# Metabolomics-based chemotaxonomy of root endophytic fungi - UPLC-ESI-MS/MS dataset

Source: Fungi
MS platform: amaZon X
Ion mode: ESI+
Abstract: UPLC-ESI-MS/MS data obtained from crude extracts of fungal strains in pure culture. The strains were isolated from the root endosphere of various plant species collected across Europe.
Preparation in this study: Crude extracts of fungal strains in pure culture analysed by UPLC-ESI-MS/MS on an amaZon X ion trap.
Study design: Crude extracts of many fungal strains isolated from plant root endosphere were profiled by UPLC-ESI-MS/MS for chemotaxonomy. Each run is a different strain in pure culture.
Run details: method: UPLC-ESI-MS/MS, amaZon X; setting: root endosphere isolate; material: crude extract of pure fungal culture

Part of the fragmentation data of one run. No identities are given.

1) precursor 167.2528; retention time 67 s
{"peak_mz": [119.1154, 121.0149, 126.0789, 145.9279, 148.9469, 151.1783, 156.0212], "RelativeIntensity": [721, 384, 999, 850, 929, 827, 916]}

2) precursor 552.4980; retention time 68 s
{"peak_mz": [221.9226, 239.9383, 343.9542, 358.0585, 386.0235, 387.0252, 387.9939, 389.1192, 407.0388, 445.3034], "RelativeIntensity": [51, 28, 56, 23, 606, 999, 614, 37, 21, 22]}

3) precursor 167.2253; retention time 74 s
{"peak_mz": [123.0846, 124.1050, 125.0237, 126.0431, 147.0217], "RelativeIntensity": [272, 999, 617, 461, 637]}

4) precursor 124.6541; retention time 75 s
{"peak_mz": [107.0220], "RelativeIntensity": [999]}

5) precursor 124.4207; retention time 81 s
{"peak_mz": [120.5843], "RelativeIntensity": [999]}

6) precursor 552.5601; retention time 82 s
{"peak_mz": [386.0166, 386.9771, 387.9804, 499.3731, 515.0833, 516.0162, 517.9863, 533.1283, 533.9274, 541.9315], "RelativeIntensity": [698, 744, 999, 231, 178, 235, 229, 179, 356, 178]}

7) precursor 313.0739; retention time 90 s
{"peak_mz": [123.0856, 137.0904, 219.0186, 237.2621, 238.9403, 257.2412, 266.8784, 293.0433, 294.0421, 295.1090], "RelativeIntensity": [613, 280, 809, 312, 313, 531, 510, 817, 317, 999]}

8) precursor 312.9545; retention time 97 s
{"peak_mz": [219.0522, 239.1087, 251.9446, 257.1686, 268.9565, 279.0956, 293.0185, 293.8386, 294.1496, 295.1605], "RelativeIntensity": [999, 596, 782, 676, 392, 626, 623, 455, 661, 821]}

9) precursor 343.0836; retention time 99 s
{"peak_mz": [138.9887, 167.0717, 285.1594, 297.0492, 298.1170, 307.1010, 311.0680, 322.9857, 324.1119, 325.1545], "RelativeIntensity": [144, 580, 118, 521, 108, 451, 999, 138, 129, 458]}

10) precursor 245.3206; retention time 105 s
{"peak_mz": [120.1557, 121.0542, 145.0476, 215.1097, 217.0352, 225.0267, 225.8568, 226.1204, 227.0683, 235.9286], "RelativeIntensity": [999, 271, 258, 546, 919, 402, 803, 390, 591, 267]}

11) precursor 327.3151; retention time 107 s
{"peak_mz": [136.0952, 199.0180, 235.9834, 255.8806, 265.9739, 281.8511, 295.0757, 299.1039, 308.0619, 308.9581], "RelativeIntensity": [418, 268, 355, 350, 353, 296, 271, 677, 622, 999]}

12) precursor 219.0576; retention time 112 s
{"peak_mz": [106.0955, 160.0186, 170.9258, 172.8555, 173.0641, 190.0437, 199.0171, 201.0435, 206.8567, 219.0536], "RelativeIntensity": [999, 164, 116, 102, 77, 85, 192, 186, 121, 88]}

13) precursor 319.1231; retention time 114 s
{"peak_mz": [211.0857, 218.9952, 221.0343, 230.9999, 283.0851, 289.0008, 299.1494, 300.0734, 301.0826, 302.0700], "RelativeIntensity": [309, 323, 85, 112, 245, 99, 654, 295, 999, 93]}

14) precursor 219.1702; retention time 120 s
{"peak_mz": [106.1162, 160.1275, 172.1156, 175.0777, 177.0152, 177.9081, 195.8710, 200.0099, 201.0390, 217.0828], "RelativeIntensity": [999, 899, 260, 229, 328, 259, 234, 436, 319, 211]}

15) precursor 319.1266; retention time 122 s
{"peak_mz": [211.0336, 219.0289, 231.0278, 265.0278, 283.0985, 299.1086, 299.3441, 300.0874, 301.0787, 302.0871], "RelativeIntensity": [193, 454, 116, 98, 465, 610, 107, 480, 999, 155]}

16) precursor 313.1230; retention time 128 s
{"peak_mz": [109.1334, 172.2006, 219.0764, 253.0340, 266.1017, 275.9490, 277.2214, 293.0440, 294.1260, 295.0461], "RelativeIntensity": [274, 234, 999, 223, 297, 222, 411, 732, 213, 230]}

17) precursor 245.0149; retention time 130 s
{"peak_mz": [120.0790, 185.0716, 200.0995, 215.0895, 217.0822, 223.8986, 224.9211, 226.0455, 226.8606, 228.0000], "RelativeIntensity": [999, 454, 608, 458, 928, 675, 963, 698, 447, 474]}

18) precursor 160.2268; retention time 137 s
{"peak_mz": [114.0481, 114.9453, 128.9209, 132.0755, 140.0308, 140.8896, 141.9269], "RelativeIntensity": [134, 859, 285, 153, 124, 165, 999]}

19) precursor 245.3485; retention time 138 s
{"peak_mz": [120.0601, 125.0327, 181.1953, 209.0845, 215.1978, 217.0915, 221.8538, 223.8357, 227.0191, 229.1695], "RelativeIntensity": [999, 422, 324, 348, 794, 719, 708, 301, 371, 288]}

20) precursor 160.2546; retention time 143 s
{"peak_mz": [114.0530, 114.9754, 140.0185, 141.0522, 141.9101, 142.8651, 151.0014], "RelativeIntensity": [129, 612, 305, 398, 999, 103, 223]}

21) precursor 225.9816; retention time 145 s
{"peak_mz": [147.0533, 165.0065, 176.9045, 188.9281, 200.8886, 205.9766, 207.0419, 207.2330, 208.1261, 209.0825], "RelativeIntensity": [308, 742, 527, 567, 399, 467, 618, 413, 999, 494]}

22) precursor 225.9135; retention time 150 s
{"peak_mz": [165.0089, 174.8670, 200.9155, 206.0957, 207.1575, 208.1310, 209.1315, 213.7737, 215.1601, 223.8969], "RelativeIntensity": [924, 297, 336, 999, 677, 987, 301, 303, 436, 313]}

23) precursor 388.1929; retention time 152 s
{"peak_mz": [178.0168, 226.0556, 227.1160, 287.9014, 342.0954, 355.1356, 368.1551, 369.2797, 370.1394, 371.1340], "RelativeIntensity": [31, 999, 131, 28, 56, 34, 39, 42, 246, 77]}

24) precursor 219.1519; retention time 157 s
{"peak_mz": [157.1018, 170.9134, 172.1781, 189.1565, 191.0117, 193.9590, 195.8655, 198.9612, 199.9543, 202.2005], "RelativeIntensity": [227, 436, 224, 182, 999, 171, 142, 337, 130, 189]}

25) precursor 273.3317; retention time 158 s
{"peak_mz": [144.0611, 169.1118, 203.1419, 219.0695, 229.0157, 237.0073, 253.1540, 253.9784, 255.0695, 256.1056], "RelativeIntensity": [791, 301, 100, 479, 152, 268, 159, 97, 999, 283]}

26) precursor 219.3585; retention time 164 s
{"peak_mz": [143.0842, 161.0758, 170.9058, 172.9905, 190.9644, 199.0015, 199.9771, 202.0551, 202.2077, 208.9566], "RelativeIntensity": [300, 718, 498, 288, 915, 364, 699, 999, 389, 282]}

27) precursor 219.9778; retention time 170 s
{"peak_mz": [131.9911, 161.1312, 178.0972, 190.0021, 191.0252, 200.9110, 202.0876, 209.8340, 211.9905, 217.7559], "RelativeIntensity": [107, 879, 247, 206, 354, 218, 999, 96, 110, 123]}

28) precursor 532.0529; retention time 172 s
{"peak_mz": [216.0069, 228.0804, 430.1050, 431.1073, 436.2636, 454.1221, 472.1320, 496.1170, 513.1508, 514.1943], "RelativeIntensity": [141, 86, 999, 238, 80, 98, 114, 50, 60, 74]}

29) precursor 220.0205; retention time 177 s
{"peak_mz": [132.1128, 133.1453, 161.1059, 174.9301, 190.9737, 192.0708, 200.9888, 202.1493, 209.0486, 217.8997], "RelativeIntensity": [161, 172, 784, 152, 317, 309, 319, 999, 155, 174]}

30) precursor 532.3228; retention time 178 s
{"peak_mz": [216.0245, 370.1029, 430.1654, 431.1577, 454.1547, 455.1677, 472.1538, 473.1663, 474.1825, 486.0508], "RelativeIntensity": [33, 23, 253, 65, 42, 21, 999, 290, 40, 21]}
